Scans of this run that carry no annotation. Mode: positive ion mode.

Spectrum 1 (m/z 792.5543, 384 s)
up to 20%: 343.860, 605.648, 616.584, 621.286, 651.718, 693.899, 706.882, 708.194, 733.212, 743.712, 748.454, 754.412, 757.516, 777.960 | over 20%: 606.712, 607.645, 705.621, 774.579

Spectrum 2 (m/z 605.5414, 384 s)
up to 20%: 93.069, 107.084, 137.131, 149.130, 151.145, 163.146, 247.240, 265.247, 493.100, 605.539 | over 20%: 95.084, 97.100, 109.100, 111.115, 121.099, 123.115, 135.115

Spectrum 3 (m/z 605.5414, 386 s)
up to 20%: 165.107, 506.969, 533.223, 548.604, 549.544, 559.477, 565.583 | over 20%: 265.161, 493.214, 544.998, 546.221, 547.260, 564.151, 569.043, 570.223, 587.402, 588.348, 596.469

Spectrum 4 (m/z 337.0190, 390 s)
up to 20%: 83.075, 141.047, 151.037, 159.118, 175.041, 179.152, 183.198, 255.120, 263.034, 277.121, 279.179, 291.279, 295.181, 301.120, 306.984 | over 20%: 163.004, 292.983, 319.025

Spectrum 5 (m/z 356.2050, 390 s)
up to 20%: 154.095, 168.074, 204.050, 206.162, 238.151, 316.853, 356.206 | over 20%: 127.085, 152.105, 250.151, 286.127

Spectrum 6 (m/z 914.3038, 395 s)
over 20%: 586.318, 647.804, 736.752, 748.978, 776.218, 786.135, 817.121, 823.234, 826.644, 827.945, 829.053, 830.194, 832.152, 854.181, 855.559, 877.797, 896.679, 897.357

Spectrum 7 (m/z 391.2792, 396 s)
up to 20%: 167.031 | over 20%: 149.021, 211.072

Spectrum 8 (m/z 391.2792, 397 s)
up to 20%: 166.963, 373.297, 374.174 | over 20%: 113.131, 148.936, 260.988, 279.097

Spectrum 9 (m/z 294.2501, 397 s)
up to 20%: 142.095, 277.073 | over 20%: 154.095, 195.146, 224.172, 294.250

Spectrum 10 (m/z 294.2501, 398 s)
up to 20%: 195.083, 276.107, 277.168 | over 20%: 154.011, 224.098

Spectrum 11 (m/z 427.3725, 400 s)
up to 20%: 136.059, 147.063, 269.207 | over 20%: 101.058, 111.042, 129.053

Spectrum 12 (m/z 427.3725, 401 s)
up to 20%: 128.985, 409.103, 410.177 | over 20%: 269.124, 287.163

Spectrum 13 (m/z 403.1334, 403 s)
up to 20%: 114.066, 213.239, 271.102, 284.211, 304.184, 318.050, 323.093, 329.000, 341.290, 343.947, 358.950, 360.715, 361.988, 366.874 | over 20%: 343.130, 384.374, 385.242, 386.243

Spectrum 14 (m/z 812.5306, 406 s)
up to 20%: 454.300, 645.679 | over 20%: 208.001, 605.579, 627.618, 714.629, 725.605

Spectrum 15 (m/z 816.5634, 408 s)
up to 20%: 464.176, 632.479, 729.681, 772.630, 786.069, 798.683, 799.477 | over 20%: 631.647

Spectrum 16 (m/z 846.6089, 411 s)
up to 20%: 562.310, 564.233, 639.721, 662.360, 759.663, 761.010, 828.769 | over 20%: 661.618

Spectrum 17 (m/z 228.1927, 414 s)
up to 20%: 210.143 | over 20%: 175.108, 193.114, 211.099

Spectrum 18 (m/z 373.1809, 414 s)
up to 20%: 101.058, 129.053, 169.083, 227.124 | over 20%: 111.042, 187.094, 373.180

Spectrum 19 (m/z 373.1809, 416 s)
up to 20%: 245.182, 315.189, 355.218, 357.091 | over 20%: 187.055, 227.089

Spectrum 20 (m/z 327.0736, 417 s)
up to 20%: 175.005, 267.146, 310.298 | over 20%: 250.964, 309.343

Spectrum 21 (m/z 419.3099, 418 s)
up to 20%: 85.119, 149.052, 221.185, 297.140, 356.988, 359.067, 361.204, 374.151, 377.184, 384.293, 402.178 | over 20%: 127.100, 275.152, 293.216, 401.211

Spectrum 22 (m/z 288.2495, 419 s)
up to 20%: 178.068 | over 20%: 106.085, 227.197, 288.249

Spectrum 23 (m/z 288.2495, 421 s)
up to 20%: 178.079, 225.120 | over 20%: 106.092, 227.191, 270.169, 271.207

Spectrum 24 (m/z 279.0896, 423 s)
up to 20%: 123.073, 167.067, 195.144, 233.209, 235.165, 237.180, 247.104, 251.187 | over 20%: 148.965, 205.007, 261.148

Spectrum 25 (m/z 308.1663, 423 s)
up to 20%: 105.032, 224.975, 229.920, 238.151, 247.069, 267.935, 290.172 | over 20%: 238.076, 266.985

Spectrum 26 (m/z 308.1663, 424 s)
up to 20%: 99.127, 117.077, 148.896, 156.071, 188.006, 192.178, 208.143, 221.104, 233.240, 250.015, 264.081, 266.862, 272.322, 276.185 | over 20%: 238.046, 247.074, 290.283, 291.264

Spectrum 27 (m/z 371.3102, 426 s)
up to 20%: 101.058, 138.990, 147.063, 244.956, 268.944, 285.004, 310.991, 329.001, 355.067, 361.957 | over 20%: 111.042, 116.966, 129.053, 195.033, 268.259

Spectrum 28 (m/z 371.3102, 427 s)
up to 20%: 311.072, 329.102, 353.119 | over 20%: 128.951, 146.978, 241.076, 259.102, 355.052

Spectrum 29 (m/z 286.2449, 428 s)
up to 20%: 235.048 | over 20%: 177.065

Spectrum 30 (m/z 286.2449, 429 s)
up to 20%: 122.123, 156.020, 209.169, 225.087, 228.162, 240.205, 241.128, 242.995, 244.308, 245.119, 251.151, 254.287, 257.236, 258.237 | over 20%: 177.084, 226.123, 268.229, 269.265

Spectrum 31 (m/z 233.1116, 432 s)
up to 20%: 107.042, 120.957, 125.101, 133.062, 145.135, 167.080, 169.060, 173.064, 174.182, 177.057, 187.170, 188.997, 194.984 | over 20%: 163.070, 175.201, 205.190, 215.124, 216.087

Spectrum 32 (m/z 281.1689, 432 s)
up to 20%: 95.084, 104.991, 105.032, 109.099, 147.078, 165.126, 169.044, 171.110, 182.115, 219.113, 223.071, 245.091, 263.104, 263.197 | over 20%: 281.168

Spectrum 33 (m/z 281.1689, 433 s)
up to 20%: 105.059, 161.033, 171.131, 182.069, 201.243, 207.172, 211.108, 221.188, 223.118, 235.200, 239.128, 245.275, 249.221, 253.294 | over 20%: 263.145

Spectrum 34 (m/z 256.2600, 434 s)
up to 20%: 196.125, 196.977, 202.126, 210.020, 219.066, 220.244, 228.229, 232.754, 241.128 | over 20%: 238.128, 239.065, 239.983

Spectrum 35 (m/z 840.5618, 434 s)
up to 20%: 120.964, 154.199, 226.915, 275.993, 303.010, 306.954, 331.340, 449.860, 508.741, 554.997, 558.077, 633.569, 643.584, 655.552, 663.208, 690.829 | over 20%: 207.995

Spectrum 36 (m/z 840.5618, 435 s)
up to 20%: 633.696, 654.879, 742.741, 797.157, 822.312 | over 20%: 655.627, 753.545

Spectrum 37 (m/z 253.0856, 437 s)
up to 20%: 95.084, 108.925, 109.100, 116.966, 133.063, 138.991, 150.954, 193.098, 195.033, 207.076, 235.071, 235.109, 235.164, 253.082 | over 20%: 105.032, 168.981, 229.920, 239.915

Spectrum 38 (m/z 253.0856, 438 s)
up to 20%: 59.068, 151.067, 155.072, 177.073, 179.216, 183.124, 207.132, 209.142, 225.171 | over 20%: 192.989, 195.021, 211.009, 217.163, 235.166

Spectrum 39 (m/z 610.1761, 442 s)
up to 20%: 149.042, 239.091, 266.995, 281.047, 400.979, 415.031, 418.989 | over 20%: 221.081, 285.005, 299.057, 355.065

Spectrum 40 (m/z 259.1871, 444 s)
up to 20%: 105.032, 124.154, 172.996, 175.109, 178.119, 198.182, 199.109, 204.916, 232.915, 241.117, 241.154, 241.191 | over 20%: 203.058

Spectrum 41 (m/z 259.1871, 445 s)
up to 20%: 135.035, 152.870, 159.021, 169.080, 173.225, 185.119, 201.151, 203.152, 216.032, 217.070, 221.149, 227.126, 229.094 | over 20%: 147.130, 199.071, 213.174, 241.151, 242.172

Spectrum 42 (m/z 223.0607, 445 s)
up to 20%: 95.085, 107.084, 109.100, 117.068, 121.099, 145.063, 163.146, 164.955, 165.124, 187.145, 195.078, 205.098, 205.119, 205.156 | over 20%: 105.032, 207.029, 209.008, 223.060

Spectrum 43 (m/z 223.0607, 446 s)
up to 20%: 151.029, 187.037, 195.103 | over 20%: 177.046, 205.167, 207.068

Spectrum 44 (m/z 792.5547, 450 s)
up to 20%: 409.407, 436.024, 437.185, 534.008, 589.440, 618.045, 674.847, 696.013, 729.394, 732.698, 734.532, 749.527, 774.619, 775.617, 783.955 | over 20%: 606.666, 607.636, 705.587

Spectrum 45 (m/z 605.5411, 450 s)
up to 20%: 93.069, 107.084, 111.115, 137.130, 149.130, 151.146, 153.125, 165.161, 247.238, 265.249, 267.263 | over 20%: 95.084, 97.100, 109.100, 121.099, 123.115, 135.115, 605.541

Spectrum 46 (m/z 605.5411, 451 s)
up to 20%: 321.332, 341.291, 486.175, 507.714, 520.846, 530.775, 531.655, 543.272, 545.512, 547.396, 557.043, 569.090, 570.271, 588.141, 596.821 | over 20%: 265.286, 587.254, 605.541

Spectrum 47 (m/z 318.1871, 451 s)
over 20%: 93.124, 94.946, 98.982, 101.861, 113.058, 183.171, 226.215, 289.891, 305.172

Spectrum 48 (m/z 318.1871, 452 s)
up to 20%: 168.218, 176.172, 199.193, 204.132, 221.274, 243.026, 255.279, 283.176, 288.342, 290.130 | over 20%: 300.259, 301.151

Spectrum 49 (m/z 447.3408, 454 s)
up to 20%: 281.341, 287.134, 303.107, 317.137, 331.012, 365.407, 387.984, 388.880, 403.175, 404.179, 411.224, 412.391 | over 20%: 141.098, 289.172, 307.172, 387.149, 429.311, 430.909

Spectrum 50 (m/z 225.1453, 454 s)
up to 20%: 95.084, 109.100, 123.115, 147.042, 151.110, 166.955, 179.176, 182.152, 189.161, 197.093, 207.077, 207.134, 207.170, 208.167, 209.026, 211.005 | over 20%: 105.032, 225.145

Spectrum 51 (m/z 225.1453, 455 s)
up to 20%: 105.035, 123.132, 151.124, 153.165, 179.214, 207.942 | over 20%: 189.155, 207.126, 209.052

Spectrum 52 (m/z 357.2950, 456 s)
up to 20%: 105.032, 115.037, 185.009, 227.922, 297.132, 315.143, 317.857, 343.076 | over 20%: 267.964, 316.853, 326.848

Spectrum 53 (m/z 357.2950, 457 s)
up to 20%: 312.862, 316.139, 340.068, 341.086 | over 20%: 115.008, 132.969, 227.182, 245.084, 297.198, 339.150

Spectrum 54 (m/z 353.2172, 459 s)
up to 20%: 293.070, 322.191, 336.229 | over 20%: 162.117, 244.194, 335.209

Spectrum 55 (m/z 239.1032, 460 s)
up to 20%: 133.082, 177.126, 183.107, 193.165, 203.078 | over 20%: 105.008, 161.050, 221.102

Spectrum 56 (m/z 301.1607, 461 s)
up to 20%: 109.099, 118.843, 191.043, 227.047, 227.922, 230.922, 239.915, 240.935, 241.942, 244.992, 257.057, 273.085, 278.810 | over 20%: 229.919, 240.228, 283.074, 284.082

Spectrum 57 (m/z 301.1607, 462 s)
up to 20%: 152.982, 173.138, 184.221, 193.165, 199.250, 217.160, 218.973, 227.279, 241.211, 243.059, 245.264, 258.213, 260.135, 266.019 | over 20%: 240.264, 255.307, 283.202

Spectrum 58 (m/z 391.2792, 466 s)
up to 20%: 166.987, 261.133, 373.372 | over 20%: 113.062, 148.978, 279.112

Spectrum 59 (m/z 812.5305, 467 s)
up to 20%: 528.376, 645.735, 794.499 | over 20%: 207.935, 605.630, 627.624, 714.699, 725.565

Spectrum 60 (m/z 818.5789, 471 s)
up to 20%: 634.936, 760.359, 799.591, 800.430 | over 20%: 633.669, 731.494, 783.437

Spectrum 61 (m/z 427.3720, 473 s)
up to 20%: 147.063, 269.205, 318.850 | over 20%: 101.058, 111.042, 129.053

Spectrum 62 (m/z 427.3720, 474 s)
up to 20%: 129.004, 367.250, 409.156 | over 20%: 269.127, 287.152

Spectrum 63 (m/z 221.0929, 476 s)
up to 20%: 109.051, 117.009, 147.023, 148.961, 153.046, 162.021, 163.117, 165.103, 167.181, 175.044, 176.089, 179.945, 185.103, 203.995 | over 20%: 160.978, 203.041

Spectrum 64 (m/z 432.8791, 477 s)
up to 20%: 208.875, 210.886, 279.125, 318.931, 377.072, 415.296 | over 20%: 320.918, 322.915

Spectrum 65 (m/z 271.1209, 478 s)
up to 20%: 100.074, 122.978, 140.989, 181.030, 183.033, 193.019, 201.043, 213.908, 229.920, 230.924, 231.918, 239.916, 240.229, 240.920, 241.914, 254.107 | over 20%: 271.121

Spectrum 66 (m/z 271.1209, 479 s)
up to 20%: 118.949, 140.970, 186.144, 189.102, 196.997, 198.765, 201.115, 209.253, 215.063, 243.086 | over 20%: 211.084, 212.129, 225.112, 235.218, 239.154, 240.138, 253.152, 254.172

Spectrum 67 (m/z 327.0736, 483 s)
up to 20%: 174.964, 253.145, 267.030, 309.154 | over 20%: 250.959

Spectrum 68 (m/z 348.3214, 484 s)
up to 20%: 209.115, 229.282, 256.283, 261.014, 265.274, 268.025, 276.115, 286.060, 289.018, 292.128, 300.148, 305.168, 316.326 | over 20%: 119.088, 230.124, 288.081, 330.367, 331.231

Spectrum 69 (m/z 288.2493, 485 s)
up to 20%: 178.068 | over 20%: 106.085, 227.197, 288.249

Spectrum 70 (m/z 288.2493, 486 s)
up to 20%: 88.104, 271.151 | over 20%: 106.003, 227.190, 270.176

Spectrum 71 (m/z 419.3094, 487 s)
up to 20%: 148.997, 244.953, 265.120, 297.210, 298.094, 301.117, 356.334, 359.148, 360.148, 361.082, 376.005, 378.062, 392.020, 402.289 | over 20%: 127.045, 275.023, 293.152, 401.208

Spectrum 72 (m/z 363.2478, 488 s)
up to 20%: 148.969, 303.134, 346.144 | over 20%: 99.081, 247.039, 265.130, 345.110

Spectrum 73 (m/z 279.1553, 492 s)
up to 20%: 121.099, 135.115, 137.094, 142.037, 159.042, 181.032, 261.133 | over 20%: 95.084, 105.032, 109.100, 143.045, 149.021, 179.031, 243.207, 247.069, 261.088, 261.182, 261.217

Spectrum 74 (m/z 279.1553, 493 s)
up to 20%: 141.972, 167.056, 181.057, 200.977, 219.089, 221.174, 223.038, 233.096, 235.063, 237.160, 243.211, 251.113, 252.010 | over 20%: 148.943, 205.025, 261.194

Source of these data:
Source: Homo sapiens
Mass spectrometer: LTQ Orbitrap Velos
This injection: treatment: pandemic H1N1 influenza virus (Cal04); extract: MPLEx chloroform/methanol, organic phase (lipids); material: cultured lung cells, lipid extract; time: 48 h; method: lipidomics LC-MS/MS, positive mode, C18 column, LTQ Orbitrap Velos; strain: Calu-3
Title: Human Calu-3 cell lipidome response to H1N1
Tags: omics, lipidomics, H7N9
